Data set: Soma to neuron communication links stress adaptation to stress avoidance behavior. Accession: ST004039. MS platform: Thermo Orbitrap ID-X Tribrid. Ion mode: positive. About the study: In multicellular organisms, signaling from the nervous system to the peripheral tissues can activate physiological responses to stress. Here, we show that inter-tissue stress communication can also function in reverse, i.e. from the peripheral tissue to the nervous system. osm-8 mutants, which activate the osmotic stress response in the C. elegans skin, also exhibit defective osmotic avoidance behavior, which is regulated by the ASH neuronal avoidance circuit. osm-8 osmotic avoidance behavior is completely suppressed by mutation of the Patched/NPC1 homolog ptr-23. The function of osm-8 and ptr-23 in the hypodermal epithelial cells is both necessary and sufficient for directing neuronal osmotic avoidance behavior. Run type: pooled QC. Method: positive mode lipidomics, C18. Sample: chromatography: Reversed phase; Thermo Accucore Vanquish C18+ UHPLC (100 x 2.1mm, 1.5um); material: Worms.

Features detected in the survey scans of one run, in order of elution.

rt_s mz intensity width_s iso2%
609 587.3436 2.7e5 9 -
611 735.6008 5.1e5 9 -
611 881.6736 1.5e5 15 -
612 759.5723 3.9e5 11 -
612 794.5063 1.8e5 12 -
614 852.6218 1.7e6 14 17
614 385.3463 1.5e5 406 -
615 794.5302 2.8e5 12 -
617 683.4642 2.2e5 8 -
619 792.5514 1.1e6 12 -
619 828.6220 7.1e5 11 17
619 770.6155 1.8e5 11 -
619 880.5903 1.5e5 11 -
619 1496.0690 1.5e5 9 40
620 752.5223 1.3e6 12 -
620 1472.0690 2.5e5 9 34
622 664.4914 8.0e5 9 -
622 714.5068 7.1e5 11 12
623 726.5073 3.7e5 11 -
623 858.5992 2.7e5 12 -
623 808.5219 2.0e5 29 -
625 733.5852 5.2e5 11 -
625 895.6900 2.3e5 12 -
625 924.2695 1.9e5 11 84
625 1006.7663 1.8e5 9 -
625 925.6998 1.6e5 18 -
625 909.7059 1.4e5 9 -
626 740.5225 1.3e6 18 14
626 808.5456 8.2e5 8 8
626 808.5347 5.7e5 17 11
626 808.6486 3.2e5 9 -
626 819.5743 3.1e5 14 -
626 846.5398 2.5e5 11 -
626 831.0681 1.6e5 8 -
626 808.5058 1.5e5 9 -
628 706.5381 9.3e5 9 8
628 851.6344 3.4e5 8 -
628 1484.0694 2.8e5 9 60
629 730.5377 3.8e5 9 -
629 746.6509 2.8e5 9 -
629 295.1903 1.6e5 88 -
631 768.5540 7.9e5 9 -
631 439.4510 2.4e5 8 -
631 421.4405 2.3e5 8 -
632 1446.0526 2.0e5 6 55
634 441.4301 1.5e6 9 -
634 790.5379 7.8e5 9 -
634 805.5728 2.6e5 9 -
634 732.5191 1.5e5 14 -
634 770.4959 1.5e5 9 -
635 1464.1006 4.3e5 11 53
635 782.0600 3.7e5 9 -
635 853.6242 2.1e5 14 -
635 871.6889 1.6e5 12 -
635 423.4196 1.6e5 8 -
635 1147.8378 1.4e5 6 -
637 816.5515 5.1e5 15 -
637 1470.1928 4.0e5 8 37
637 857.6750 2.6e5 12 -
637 770.6412 2.3e5 8 -
637 762.5536 2.1e5 8 -
637 887.6833 1.6e5 12 -
638 690.5073 2.9e5 9 -
640 737.6406 1.1e6 9 -
640 760.6282 7.3e5 11 -
640 852.6214 3.4e5 15 -
640 904.5905 1.8e5 9 -
641 790.6067 5.1e5 20 -
641 1484.0693 3.0e5 9 -
643 756.5548 4.0e5 12 -
643 408.2591 2.1e5 21 -
643 478.3010 1.4e5 26 -
644 436.3421 4.1e5 23 -
644 739.5981 3.7e5 9 -
644 364.2330 2.5e5 27 -
644 350.2173 2.4e5 21 -
644 736.4886 1.7e5 8 -
644 464.2853 1.5e5 21 -
646 1490.1154 3.4e5 8 37
646 1472.0699 3.3e5 9 54
646 664.4915 1.7e5 8 -
646 1460.0700 1.4e5 8 -
647 1498.0851 3.3e5 8 -
647 762.5048 1.9e5 8 -
647 432.2956 1.6e5 23 -
647 348.2381 1.6e5 23 -
647 789.5744 1.5e5 9 -
649 816.6225 1.6e6 11 16
649 1492.0380 2.7e5 8 43
650 892.6535 5.8e5 9 -
650 856.5822 5.7e5 12 20
650 792.5733 1.7e5 6 -
652 720.5541 5.2e5 11 15
652 758.5330 1.9e5 11 -
653 774.5040 6.8e5 9 12
653 792.5921 6.5e5 9 11
653 854.6377 3.3e5 12 -
655 840.6224 2.9e5 9 -
655 413.2661 2.1e5 23 -
657 728.5225 9.8e5 12 -
657 654.5093 9.7e5 8 16
657 641.3028 3.6e5 9 -
657 804.5515 3.6e5 9 -
657 1006.7661 3.0e5 6 -
657 434.2748 1.9e5 23 -
657 352.1966 1.5e5 79 -
658 866.6379 1.7e6 9 14
658 751.6197 5.0e5 8 -
658 673.5429 3.5e5 9 -
658 631.4965 3.1e5 8 -
658 644.4925 2.1e5 9 -
658 687.5595 1.4e5 8 -
660 756.5538 1.2e6 11 -
660 808.5350 3.4e5 9 -
660 808.6258 3.0e5 6 -
661 742.5298 3.0e5 8 -
661 825.5747 2.7e5 12 -
661 1235.8650 2.0e5 9 -
661 937.6974 1.9e5 12 -
661 843.0695 1.5e5 9 -
663 820.5337 1.0e6 11 13
663 820.5186 3.0e5 14 -
663 718.5375 3.0e5 17 -
663 921.7040 2.2e5 12 -
663 820.5042 1.7e5 9 -
664 821.6282 4.8e5 8 -
664 832.0763 4.2e5 9 -
664 1241.3643 3.2e5 9 -
664 907.6894 2.9e5 14 28
664 858.5379 1.7e5 14 -
664 1252.8557 1.4e5 6 -
666 820.6254 5.3e5 14 -
666 1229.8666 1.5e5 12 -
667 536.1654 1.6e6 9 23
667 879.6412 1.3e6 15 5
670 664.4915 6.1e5 9 -
672 854.6379 1.4e6 11 17
672 796.5361 3.1e5 11 -
672 796.6230 2.9e5 5 -
672 413.2662 1.6e5 12 -
672 408.2592 1.6e5 14 -
672 522.5973 1.5e5 9 -
673 780.5514 1.2e6 11 -
673 816.6225 9.2e5 9 13
673 744.5543 4.1e5 11 -
673 793.5719 2.5e5 9 -
675 748.5285 3.7e5 9 -
675 1486.0847 3.0e5 11 50
675 1478.1154 2.1e5 6 -
675 742.5365 1.6e5 11 -
676 717.5908 1.4e6 9 11
676 819.5877 2.7e5 6 -
676 1448.0695 2.1e5 9 44
676 1480.0381 1.9e5 6 -
678 778.5383 9.1e5 17 -
678 1442.0231 2.0e5 9 41
678 774.5036 1.8e5 11 -
679 784.5231 3.0e5 15 -
679 1498.0834 2.7e5 9 -
681 1474.0848 1.0e6 12 45
681 785.6261 3.6e5 9 -
681 796.0784 3.4e5 11 -
681 822.5409 2.7e5 12 -
681 885.7062 2.3e5 11 -
681 901.7001 1.9e5 14 -
682 680.5247 9.2e5 14 14
682 784.6230 6.5e5 14 -
682 746.6136 2.9e5 11 -
682 871.6896 2.4e5 12 23
682 1436.0690 2.2e5 14 46
684 1492.1322 8.5e5 8 41
684 776.5695 2.3e5 9 -
685 768.5516 1.3e6 15 -
685 794.5698 7.3e5 9 -
685 804.6225 6.9e5 14 15
688 828.5511 2.2e5 8 -
690 864.6229 2.4e5 8 -
690 1462.0853 1.6e5 8 -
691 1448.0695 2.0e5 8 -
693 845.6741 1.9e5 12 -
693 796.5252 1.4e5 14 -
695 1486.0853 6.7e5 8 47
695 759.5273 3.1e5 9 -
695 770.0612 2.9e5 6 -
695 844.5822 1.8e5 24 -
695 759.6105 1.7e5 9 -
695 859.6905 1.5e5 14 -
698 758.6061 3.7e5 12 -
698 1498.0854 2.4e5 8 -
698 614.5721 1.7e5 9 -
698 778.5732 1.4e5 9 -
699 830.6381 4.1e5 9 -
699 408.2593 2.5e5 20 -
701 751.6195 5.0e5 8 -
701 436.3422 4.9e5 11 -
701 420.2593 2.9e5 24 -
701 350.2174 2.6e5 21 -
701 334.2225 2.3e5 12 -
701 448.2906 2.3e5 21 -
701 413.2662 2.3e5 12 -
701 392.2645 1.9e5 20 -
701 750.5436 1.8e5 9 -
701 348.2381 1.7e5 20 -
701 464.2853 1.7e5 29 -
701 352.2331 1.6e5 11 -
701 434.2749 1.6e5 12 -
702 744.5542 6.2e5 9 -
702 628.5512 4.7e5 6 -
702 720.5539 4.7e5 9 -
702 782.5700 4.3e5 9 -
702 604.4937 2.2e5 9 -
702 388.2694 1.7e5 24 -
702 432.2593 1.6e5 26 -
702 788.5195 1.6e5 6 -
702 460.2906 1.4e5 11 -
704 433.4768 1.7e6 8 -
704 616.5876 1.7e6 8 8
704 599.5611 1.4e6 8 -
704 818.5668 1.0e6 9 -
704 671.5935 7.5e5 8 -
704 854.6380 7.5e5 11 14
704 644.6191 7.3e5 8 9
704 621.5430 5.2e5 8 -
704 547.3995 4.3e5 8 -
704 451.4875 3.1e5 8 -
704 792.5521 2.4e5 9 -
704 642.6031 1.9e5 9 -
704 452.4908 1.5e5 6 -
705 635.5221 8.6e5 9 -
705 1409.1174 3.6e5 6 -
705 856.5825 3.5e5 11 -
705 892.6534 2.9e5 9 -
705 1432.1022 1.6e5 6 -
707 700.6452 5.0e5 9 -
707 1243.0998 2.1e5 8 -
707 1397.1197 1.6e5 8 -
708 1366.1465 1.6e6 8 50
708 441.4666 8.0e5 9 -
708 656.5824 7.9e5 11 -
708 753.6487 5.5e5 11 -
708 1388.1283 5.0e5 9 41
708 405.4454 3.8e5 9 -
708 753.5549 2.9e5 12 -
708 1421.1180 2.5e5 9 82
708 714.6605 2.1e5 9 -
708 870.7292 1.6e5 11 -
710 732.5545 4.2e5 15 -
710 1499.1753 4.0e5 11 -
710 764.6042 3.4e5 9 -
710 854.7332 2.2e5 9 -
710 1140.9070 1.6e5 8 -
711 753.5783 9.5e5 8 -
711 840.7178 2.8e5 11 -
711 792.0901 2.2e5 6 -
711 808.5348 1.8e5 8 -
713 830.5670 6.9e5 14 -
713 866.6379 4.6e5 14 -
713 751.6012 3.4e5 11 -
713 810.6626 1.7e5 18 -
714 680.5248 9.3e5 9 10
714 819.5877 1.6e5 9 -
716 1469.1295 3.1e5 9 35
717 582.4728 2.8e5 8 -
717 630.5095 2.2e5 11 -
717 522.4881 1.6e5 8 -
719 728.5225 1.6e6 9 13
719 807.5889 1.7e5 8 -
720 868.6534 1.6e6 14 24
720 1488.1000 4.1e5 11 48
720 745.5560 2.3e5 8 -
720 738.5044 2.2e5 9 -
720 1432.0381 1.7e5 8 54
722 1458.0531 3.3e5 8 41
722 822.6516 1.7e5 9 -
723 844.5820 1.1e6 12 16
723 880.6534 1.0e6 12 17
725 1484.0690 5.7e5 8 40
725 822.5594 1.6e5 6 -
726 764.5200 3.3e5 12 -
726 1446.0535 2.8e5 9 43
728 780.5899 5.4e5 9 15
728 756.5497 3.8e5 17 -
728 1477.1036 3.4e5 9 -
728 524.5038 2.1e5 9 -
729 766.5385 4.5e5 9 -
729 731.6063 3.0e5 8 -
729 792.6223 2.4e5 9 -
731 402.2487 2.0e5 27 -
731 1134.8144 1.5e5 8 -
732 436.3422 5.6e5 12 -
732 406.2436 4.0e5 17 -
732 782.5692 3.8e5 9 -
732 404.2643 3.1e5 12 -
732 390.2487 2.9e5 14 -
732 408.2592 2.9e5 11 -
732 413.2662 2.8e5 11 -
732 306.1911 2.3e5 14 -
732 320.2068 2.1e5 56 -
732 392.2645 2.1e5 12 -
732 432.2956 2.0e5 14 -
732 818.5675 1.9e5 8 -
732 596.5402 1.8e5 8 -
732 478.3891 1.5e5 15 -
732 551.4825 1.5e5 9 -
734 768.5516 7.0e5 9 -
734 806.5687 3.1e5 12 -
734 350.2174 3.0e5 14 -
734 448.2906 3.0e5 11 -
734 334.2225 3.0e5 11 -
734 348.2381 2.3e5 14 -
734 344.2069 2.0e5 64 -
734 374.2538 2.0e5 15 -
734 464.2854 1.9e5 14 -
734 478.3009 1.6e5 17 -
734 386.2538 1.6e5 15 -
734 422.2749 1.5e5 15 -
734 418.2800 1.5e5 14 -
736 804.6227 5.1e5 8 -
736 466.4620 3.3e5 8 -
736 738.5040 1.8e5 12 -
736 1492.1267 1.5e5 8 -
737 834.6008 1.3e6 9 -
737 770.5699 2.3e5 20 -
737 1462.0841 1.8e5 6 -
737 780.5542 1.5e5 12 -
739 1476.1009 4.7e5 9 47
740 1488.1002 1.7e6 9 43
740 772.5479 1.3e6 12 -
740 772.5244 4.0e5 9 -
740 772.6700 2.0e5 12 -
742 783.5759 7.0e5 11 -
742 773.5414 6.6e5 12 -
742 773.6246 5.8e5 11 -
742 810.5430 2.6e5 15 -
742 873.7063 2.3e5 15 -
742 785.0811 2.1e5 11 -
742 889.7003 1.7e5 20 -
743 772.6316 1.1e6 12 11
743 730.5380 7.1e5 9 -
743 859.6891 3.9e5 15 20
743 1169.3649 3.7e5 9 -
743 668.6184 3.1e5 11 -
743 772.6582 2.9e5 11 -
743 613.5402 2.2e5 11 -
745 483.4772 1.5e6 9 9
745 656.5828 2.5e5 8 -
745 1407.1015 1.9e5 8 57
745 405.4453 1.9e5 11 -
745 465.4665 1.7e5 9 -
745 772.4979 1.6e5 11 -
745 614.5429 1.4e5 5 -
746 658.5987 6.0e5 8 -
746 635.5220 3.2e5 8 -
746 772.5115 2.4e5 15 -
746 678.5075 2.0e5 9 -
746 671.5930 1.6e5 6 -
746 795.0666 1.5e5 14 -
748 736.5278 1.2e6 8 12
748 796.5842 6.8e5 9 -
749 656.5250 1.4e6 12 11
749 808.5848 5.4e5 11 -
749 762.5422 1.6e5 9 -
751 792.5536 9.3e5 9 -
751 396.4199 3.0e5 8 -
751 644.5462 2.4e5 9 -
751 682.5401 2.3e5 9 -
751 999.2897 1.8e5 8 -
751 998.2887 1.7e5 9 -
751 768.5894 1.4e5 11 -
754 785.5881 1.6e6 11 -
754 806.5687 1.6e5 14 -
754 842.6373 1.6e5 12 -
755 734.5696 1.6e6 9 13
755 788.5198 6.9e5 12 15
755 1000.5638 3.0e5 14 42
755 1041.5904 1.8e5 12 37
755 1028.5951 1.6e5 18 -
755 853.6434 1.5e5 9 -
757 711.5666 7.0e5 11 11
757 759.6347 5.6e5 9 14
757 497.5293 3.4e5 8 -
757 731.6063 3.3e5 11 -
757 461.5082 2.3e5 8 -
757 776.6607 2.0e5 9 -
757 804.6921 1.9e5 8 -
757 629.5716 1.6e5 8 -
758 618.5093 8.3e5 9 -
758 781.6163 2.5e5 9 -
760 762.5916 6.4e5 18 -
761 844.5823 1.5e6 11 16
761 880.6536 1.3e6 9 17
764 704.5227 1.5e6 12 10
764 432.2956 2.3e5 32 -
766 763.6324 2.6e5 11 -
766 790.5357 2.0e5 9 -
766 494.2961 1.7e5 30 -
766 446.3113 1.6e5 32 -
766 330.1912 1.5e5 38 -
769 848.6160 2.9e5 11 -
769 858.5976 1.7e5 11 -
